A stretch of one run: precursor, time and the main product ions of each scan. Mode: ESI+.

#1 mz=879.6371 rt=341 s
367.2982/20 395.2918/73 396.2988/17 397.2990/13 413.3010/19 443.3119/100 444.3138/30 457.3246/54 458.3317/21 471.3078/23

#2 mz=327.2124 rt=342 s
109.1072/5 135.1098/6 137.0626/6 147.1189/9 222.1363/7 230.1020/5 247.2157/5 251.0497/7 325.3134/5 327.2119/100

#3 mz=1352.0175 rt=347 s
397.3085/31 398.3124/9 413.3037/4 415.3183/100 416.3219/29 417.3244/4 433.3301/3 883.6703/5 901.6783/13 902.6840/7

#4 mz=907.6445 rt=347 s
397.3079/100 398.3112/51 399.3149/18 403.2735/41 404.2781/12 405.2747/14 415.3180/64 416.3218/29 417.3253/12 421.2847/25

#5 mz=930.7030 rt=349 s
255.2106/40 273.2204/31 397.3074/86 409.3085/77 410.3120/45 415.3180/100 427.3179/92 428.3208/50 468.3651/52 473.3208/47

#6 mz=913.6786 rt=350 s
155.1085/19 255.2107/32 273.2207/26 397.3080/100 398.3107/27 409.3080/55 411.3235/32 415.3179/71 427.3176/54 429.3340/23

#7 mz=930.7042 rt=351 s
397.3082/88 409.3078/51 411.3232/100 412.3277/35 415.3182/92 416.3222/30 427.3179/63 429.3344/81 468.3634/50 473.3228/48

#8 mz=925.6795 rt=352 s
255.2113/32 273.2210/25 397.3079/22 409.3074/50 411.3255/24 415.3164/22 427.3177/57 429.3300/22 473.3225/100 474.3279/30

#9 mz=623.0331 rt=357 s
393.9708/24 413.9747/16 415.9685/16 455.9879/21 475.9934/24 477.9887/39 540.0076/100 541.0058/13 558.0173/34 623.0279/97

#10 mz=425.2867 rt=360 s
133.1058/11 145.1019/11 159.1180/11 183.1130/8 184.0742/8 187.1471/10 255.2095/10 409.3010/11 411.3307/14 425.2868/100

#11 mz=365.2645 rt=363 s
105.0742/16 135.1169/12 147.1247/8 157.1067/15 161.1326/7 215.1762/8 254.2308/10 256.2542/8 363.2572/11 365.2623/100

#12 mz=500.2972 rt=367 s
121.0651/11 133.0879/10 184.0757/16 233.1909/17 277.2170/10 385.3179/8 443.3150/14 497.2793/12 497.3369/9 500.2959/100

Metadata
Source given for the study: animalia
Acquired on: maXis
Preparation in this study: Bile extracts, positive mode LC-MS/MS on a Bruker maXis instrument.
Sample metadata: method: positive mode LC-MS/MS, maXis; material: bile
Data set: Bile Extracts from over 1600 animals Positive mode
